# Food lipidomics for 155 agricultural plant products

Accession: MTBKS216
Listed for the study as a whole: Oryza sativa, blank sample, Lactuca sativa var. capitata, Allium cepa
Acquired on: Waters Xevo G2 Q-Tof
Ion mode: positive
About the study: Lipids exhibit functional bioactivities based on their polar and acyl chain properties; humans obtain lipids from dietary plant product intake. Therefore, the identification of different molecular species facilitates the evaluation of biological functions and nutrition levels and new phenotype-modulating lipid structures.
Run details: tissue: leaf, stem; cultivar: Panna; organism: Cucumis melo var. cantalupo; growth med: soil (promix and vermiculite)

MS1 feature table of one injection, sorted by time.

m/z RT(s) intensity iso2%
139.050 813 3.6e2 -
170.128 814 9.8e2 -
128.106 814 5.0e2 -
198.162 814 5.1e2 -
169.131 814 4.7e2 -
155.115 814 3.8e2 -
171.152 815 6.4e2 -
190.959 816 9.1e2 -
171.145 816 5.1e2 -
149.930 817 1.0e3 -
154.098 818 3.8e2 -
169.137 818 4.3e2 -
149.928 819 6.4e2 -
199.175 819 3.6e2 -
170.124 820 6.3e2 -
171.149 821 8.1e2 -
190.956 821 7.1e2 -
188.954 821 4.8e2 -
207.158 822 3.4e2 -
199.166 823 3.8e2 -
188.959 823 7.7e2 -
170.128 824 7.0e2 -
169.134 825 4.1e2 -
190.956 826 7.0e2 -
188.957 826 1.2e3 -
146.981 826 8.8e2 -
129.105 827 4.5e2 -
128.106 828 3.4e2 -
170.133 828 6.4e2 -
188.959 828 7.4e2 -
138.064 830 3.5e2 -
190.959 830 8.2e2 -
171.152 831 1.1e3 -
197.003 832 4.6e2 -
118.085 832 4.3e2 -
163.135 832 3.3e2 -
155.976 833 3.8e2 -
188.957 833 7.4e2 -
146.983 833 6.3e2 -
170.129 834 9.6e2 -
199.172 834 4.9e2 -
129.103 834 3.8e2 -
171.148 834 9.1e2 -
128.107 836 5.4e2 -
147.933 836 1.1e3 -
128.111 836 3.8e2 -
167.104 837 3.8e2 -
149.933 838 8.9e2 -
171.152 838 8.1e2 -
197.003 838 3.5e2 -
207.165 838 3.4e2 -
185.156 839 5.0e2 -
190.960 839 8.5e2 -
196.999 839 3.6e2 -
144.981 840 1.2e3 -
169.135 841 3.9e2 -
171.151 842 1.1e3 -
146.981 842 5.3e2 -
170.127 842 4.4e2 -
103.951 843 4.7e2 -
197.002 843 4.4e2 -
169.139 843 3.9e2 -
169.135 845 3.9e2 -
207.163 845 4.2e2 -
149.933 846 1.1e3 -
169.130 848 3.9e2 -
207.167 849 3.7e2 -
167.111 849 3.3e2 -
197.000 849 5.3e2 -
147.932 850 1.4e3 -
146.980 851 5.4e2 -
171.135 853 3.9e2 -
190.958 854 7.9e2 -
149.930 855 9.7e2 -
170.130 855 7.7e2 -
199.171 855 4.5e2 -
129.099 856 5.8e2 -
128.109 856 4.2e2 -
171.153 856 6.1e2 -
103.956 856 4.0e2 -
129.105 856 3.6e2 -
251.184 857 6.3e2 -
146.979 857 7.1e2 -
111.090 857 5.2e2 -
141.092 857 3.4e2 -
144.987 857 6.7e2 -
147.930 858 1.0e3 -
207.158 858 4.2e2 -
144.981 858 8.1e2 -
251.187 859 3.7e2 -
149.933 859 8.0e2 -
188.960 859 6.9e2 -
169.123 859 5.4e2 -
146.983 859 5.0e2 -
171.143 860 6.1e2 -
169.135 860 3.5e2 -
188.961 861 5.0e2 -
144.983 862 7.7e2 -
391.278 862 4.2e2 -
129.066 863 4.0e2 -
213.181 863 3.5e2 -
188.957 863 8.6e2 -
207.156 864 3.8e2 -
170.130 865 5.6e2 -
185.153 865 3.9e2 -
146.982 866 6.8e2 -
139.043 866 5.5e2 -
155.117 867 4.4e2 -
190.960 867 6.7e2 -
190.957 868 6.7e2 -
125.105 868 4.1e2 -
